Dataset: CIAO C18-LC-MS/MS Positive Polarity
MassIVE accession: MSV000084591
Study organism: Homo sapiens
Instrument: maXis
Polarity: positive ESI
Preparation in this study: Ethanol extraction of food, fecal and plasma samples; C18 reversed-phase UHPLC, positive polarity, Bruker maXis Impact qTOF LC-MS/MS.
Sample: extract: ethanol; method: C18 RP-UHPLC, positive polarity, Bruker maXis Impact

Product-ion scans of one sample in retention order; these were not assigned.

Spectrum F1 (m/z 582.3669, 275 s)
133.0905:100 89.0636:78 177.1179:35 102.0715:31 124.0850:29 155.1042:12 87.0482:12 146.0991:12 80.0582:12 579.3306:8

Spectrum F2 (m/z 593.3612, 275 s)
343.1759:100 133.0907:55 89.0637:34 177.1182:31 591.3338:23 344.1795:21 144.0820:19 466.2479:11 467.2524:10 166.0953:10

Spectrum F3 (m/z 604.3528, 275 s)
604.3528:100 133.0908:5 601.3432:4 177.1184:3 89.0636:3 144.0817:3 166.0958:3 601.8450:2 188.1095:1 602.3438:1

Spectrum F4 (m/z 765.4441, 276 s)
765.4368:100 133.0910:42 89.0637:22 177.1181:19 762.9324:11 762.4316:11 137.0643:6 87.0476:6 155.0765:5 763.4289:5

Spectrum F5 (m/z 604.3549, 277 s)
604.3545:100 133.0915:30 89.0636:18 177.1192:14 102.0719:6 124.0848:6 601.3477:4 155.1055:4 87.0481:3 146.0992:3

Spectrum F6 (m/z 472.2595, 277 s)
180.1086:100 347.1711:19 181.1116:14 303.1796:13 168.0724:8 348.1742:4 124.0805:3 304.1847:3 345.1552:3 469.3279:2

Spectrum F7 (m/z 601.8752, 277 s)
133.0910:100 89.0638:74 177.1188:36 102.0718:29 124.0858:21 146.0996:12 87.0482:12 155.1051:11 144.0825:8 166.0962:8

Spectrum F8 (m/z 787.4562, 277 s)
787.4533:100 133.0913:38 177.1181:16 89.0633:16 784.4413:9 784.9457:8 430.3439:7 785.4477:6 481.2782:4 87.0490:3

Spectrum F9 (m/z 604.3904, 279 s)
133.0924:100 89.0644:78 177.1203:35 102.0726:23 124.0870:20 155.1072:16 87.0486:12 80.0586:11 464.2348:9 73.0328:8

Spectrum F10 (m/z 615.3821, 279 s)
365.1631:100 613.3248:69 133.0924:46 89.0645:25 177.1203:24 366.1655:22 490.2517:19 144.0836:16 321.1718:10 325.1671:10

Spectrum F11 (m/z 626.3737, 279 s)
623.0562:100 626.3730:79 133.0924:44 624.0589:25 89.0643:22 177.1201:15 124.0863:11 541.0306:9 102.0728:8 155.1073:5

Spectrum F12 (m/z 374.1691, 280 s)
356.1575:100 374.1692:50 243.0691:23 357.1608:20 231.0679:13 230.0604:8 272.0964:5 244.0719:3 215.0363:2 358.1636:2

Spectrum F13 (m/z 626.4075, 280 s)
623.0615:100 133.0931:32 624.0629:25 89.0652:21 177.1211:11 541.0347:10 102.0738:8 124.0870:7 87.0491:4 622.0582:4

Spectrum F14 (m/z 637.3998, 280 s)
133.0930:100 89.0649:59 177.1217:49 144.0845:41 166.0985:23 221.1491:12 87.0499:10 155.1091:9 124.0880:9 131.0779:8

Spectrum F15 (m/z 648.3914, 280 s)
648.3909:100 133.0929:17 89.0653:9 177.1217:7 144.0846:4 645.3798:3 166.0986:3 645.8834:2 155.1080:2 102.0736:2

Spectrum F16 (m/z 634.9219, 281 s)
133.0931:100 89.0654:55 177.1216:50 144.0843:24 166.0980:12 633.3705:11 87.0491:11 124.0877:10 221.1491:10 102.0738:9

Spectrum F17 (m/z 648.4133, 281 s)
133.0915:100 89.0640:83 177.1198:46 102.0722:27 124.0859:22 155.1054:18 146.0997:14 87.0484:14 80.0586:12 73.0326:9

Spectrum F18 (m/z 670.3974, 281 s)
670.3983:100 133.0913:6 144.0830:4 177.1190:4 667.3901:4 89.0641:3 166.0965:3 667.8880:2 188.1101:1 221.1478:1

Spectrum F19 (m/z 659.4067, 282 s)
133.0914:100 89.0635:69 177.1189:59 144.0830:39 166.0961:15 221.1467:13 178.1228:9 102.0715:9 87.0482:9 188.1116:8

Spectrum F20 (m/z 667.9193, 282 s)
133.0916:100 177.1190:56 89.0644:49 144.0830:44 166.0964:29 221.1462:15 210.1266:10 188.1111:10 155.1063:8 117.0969:7

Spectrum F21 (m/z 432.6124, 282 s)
89.0644:100 133.0917:74 102.0716:40 73.0319:36 87.0480:22 180.1113:21 124.0848:21 166.0921:15 80.0588:15 430.3488:12

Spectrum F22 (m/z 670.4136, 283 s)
133.0894:100 89.0627:65 177.1169:43 102.0709:25 124.0839:20 155.1029:12 87.0469:11 146.0979:10 144.0803:9 80.0572:8

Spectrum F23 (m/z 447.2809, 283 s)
89.0629:100 133.0892:82 430.3394:42 102.0704:40 177.1161:33 73.0312:27 124.0842:23 87.0474:22 80.0571:20 431.3415:11

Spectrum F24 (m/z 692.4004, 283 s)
692.4008:100 133.0896:8 177.1165:4 144.0807:4 89.0622:4 689.3914:4 166.0941:3 689.8931:2 188.1071:1 221.1448:1

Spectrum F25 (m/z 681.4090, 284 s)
133.0895:100 177.1167:76 89.0627:67 144.0806:40 221.1439:18 166.0948:18 188.1072:12 155.1039:10 678.3753:9 131.0740:9

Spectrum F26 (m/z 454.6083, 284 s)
89.0627:100 133.0896:98 177.1165:42 124.0830:28 102.0702:22 267.1267:21 73.0316:19 180.1070:19 437.2473:18 80.0578:18

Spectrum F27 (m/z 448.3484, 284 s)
430.3378:100 431.3413:31 128.0734:17 432.3440:5 273.2265:4 161.1355:3 255.2150:3 156.1049:2 100.0782:2 140.1100:1

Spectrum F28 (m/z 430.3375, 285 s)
430.3373:100 128.0735:19 161.1350:5 273.2256:3 100.0782:2 255.2156:2 129.0768:2 140.1106:1 412.3234:1 156.1059:1

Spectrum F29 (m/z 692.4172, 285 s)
133.0885:100 89.0622:52 177.1156:35 124.0832:19 430.3386:17 102.0700:14 146.0960:11 87.0471:10 155.1015:9 134.0931:7

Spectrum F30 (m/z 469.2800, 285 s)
345.1497:100 133.0885:29 89.0622:23 346.1541:19 467.3344:14 177.1149:12 102.0700:8 73.0307:7 124.0830:7 80.0563:5

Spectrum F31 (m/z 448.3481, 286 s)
430.3375:100 431.3405:31 128.0733:17 432.3436:6 273.2247:4 161.1356:4 156.1050:2 255.2169:2 140.1107:1 100.0773:1

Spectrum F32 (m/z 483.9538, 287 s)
89.0623:100 133.0887:99 177.1147:49 102.0697:40 124.0832:33 73.0305:21 144.0792:20 482.2656:19 481.2679:16 166.0914:14

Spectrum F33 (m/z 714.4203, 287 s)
714.4102:100 133.0888:52 89.0618:28 177.1154:21 124.0838:12 102.0699:9 155.1019:7 144.0793:6 146.0961:5 711.3996:4

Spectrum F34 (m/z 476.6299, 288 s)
89.0619:100 133.0883:81 73.0303:32 102.0697:30 124.0833:21 177.1158:20 80.0568:18 87.0467:17 180.1064:8 131.0712:7

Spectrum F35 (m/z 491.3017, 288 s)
133.0883:100 89.0619:95 102.0696:34 177.1152:34 124.0833:30 73.0306:30 87.0461:19 80.0571:18 414.3411:16 146.0967:8

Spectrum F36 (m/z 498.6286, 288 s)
133.0884:100 89.0617:87 177.1158:49 124.0827:29 102.0700:25 144.0788:19 80.0568:14 496.6067:14 73.0308:14 221.1410:13

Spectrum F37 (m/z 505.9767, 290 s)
133.0886:100 89.0620:89 102.0699:38 177.1156:31 73.0305:26 124.0834:24 80.0564:19 87.0462:12 146.0965:9 134.0918:6

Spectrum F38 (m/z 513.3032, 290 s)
133.0884:100 89.0620:79 177.1151:44 102.0702:30 124.0834:25 144.0789:17 511.6163:16 511.2831:16 87.0461:14 73.0302:13

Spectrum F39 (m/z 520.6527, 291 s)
133.0883:100 89.0619:92 177.1149:37 102.0698:34 124.0832:28 73.0307:24 87.0463:17 80.0566:14 155.1018:9 144.0791:9

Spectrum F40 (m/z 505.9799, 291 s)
89.0617:100 133.0878:96 102.0694:41 177.1152:33 73.0304:30 124.0830:29 80.0568:22 87.0465:13 146.0966:9 155.1012:6

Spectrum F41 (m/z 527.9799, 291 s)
133.0884:100 89.0620:87 177.1149:52 124.0829:33 102.0697:26 144.0792:23 525.9567:23 73.0306:19 80.0564:18 166.0933:15

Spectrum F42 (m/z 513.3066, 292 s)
133.0884:100 89.0623:91 177.1147:56 124.0833:30 396.3333:20 102.0698:19 166.0913:17 144.0811:17 437.2397:15 353.1848:15

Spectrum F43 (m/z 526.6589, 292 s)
133.0883:100 89.0620:75 177.1151:39 102.0699:30 144.0797:23 124.0827:18 166.0915:13 73.0305:12 80.0572:11 221.1431:11

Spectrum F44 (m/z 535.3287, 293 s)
133.0884:100 89.0618:79 102.0699:36 177.1150:35 124.0830:30 73.0306:22 87.0462:20 80.0567:16 146.0962:9 144.0796:8

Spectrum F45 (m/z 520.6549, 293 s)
89.0618:100 133.0884:91 461.1871:40 102.0695:39 177.1153:28 124.0834:27 73.0304:24 417.1963:21 80.0564:19 443.1726:12

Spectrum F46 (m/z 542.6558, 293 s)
133.0882:100 89.0619:80 177.1148:55 421.2400:52 124.0830:30 144.0789:24 102.0699:22 419.2260:22 297.1635:14 146.0963:14

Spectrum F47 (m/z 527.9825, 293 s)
133.0882:100 89.0620:100 177.1147:57 124.0824:26 102.0705:23 166.0919:18 144.0810:17 123.0434:17 80.0564:15 221.1420:14

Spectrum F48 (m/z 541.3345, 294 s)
133.0883:100 89.0619:74 177.1151:50 102.0696:28 421.2415:26 144.0792:21 124.0828:19 419.2271:15 87.0460:14 73.0308:13

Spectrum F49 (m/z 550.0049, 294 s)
133.0882:100 89.0619:81 102.0697:39 177.1151:32 124.0826:31 73.0308:21 80.0567:17 87.0461:12 146.0961:9 155.1007:8

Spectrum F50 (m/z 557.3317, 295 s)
133.0882:100 89.0620:87 177.1151:54 124.0832:29 102.0701:27 144.0791:20 221.1407:16 146.0961:15 555.3080:14 166.0923:13

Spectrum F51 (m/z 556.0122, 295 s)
133.0883:100 89.0620:79 177.1152:52 124.0830:28 102.0702:28 144.0795:24 221.1417:15 166.0926:13 73.0305:12 87.0462:12

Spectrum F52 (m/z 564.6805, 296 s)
133.0881:100 89.0618:82 177.1150:36 124.0830:33 102.0697:32 73.0307:20 87.0459:15 80.0565:15 146.0961:10 155.1017:8

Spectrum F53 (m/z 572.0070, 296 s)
133.0881:100 89.0619:73 177.1149:54 124.0830:27 144.0792:27 102.0696:25 146.0965:16 569.9832:14 80.0566:13 166.0926:12

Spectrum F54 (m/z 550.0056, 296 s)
133.0885:100 89.0619:86 124.0827:36 102.0695:31 177.1142:23 73.0307:19 80.0562:19 87.0460:15 146.0965:13 123.0433:10

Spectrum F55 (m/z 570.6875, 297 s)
133.0882:100 89.0619:80 177.1147:58 102.0696:27 124.0834:24 144.0799:20 166.0918:16 146.0961:15 221.1421:14 80.0566:12

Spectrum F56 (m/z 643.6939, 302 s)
133.0843:100 89.0590:56 177.1095:54 144.0750:30 124.0794:25 166.0879:23 102.0669:18 221.1351:18 188.1000:14 146.0921:13

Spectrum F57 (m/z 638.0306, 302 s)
133.0824:100 89.0580:76 102.0652:36 177.1074:35 124.0776:29 80.0533:15 87.0427:14 146.0899:13 73.0274:11 155.0949:11

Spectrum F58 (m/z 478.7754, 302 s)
133.0823:100 89.0578:93 102.0657:39 73.0275:35 177.1069:32 124.0774:25 80.0537:17 87.0423:16 134.0870:11 146.0898:10

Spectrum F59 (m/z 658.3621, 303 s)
133.0826:100 89.0580:56 177.1074:54 144.0733:31 166.0856:23 124.0780:18 102.0655:17 221.1322:17 146.0898:13 188.0986:11

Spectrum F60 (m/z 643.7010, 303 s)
133.0827:100 89.0580:76 177.1072:55 144.0734:30 124.0772:29 102.0650:27 166.0844:21 146.0893:17 221.1315:14 188.0976:13
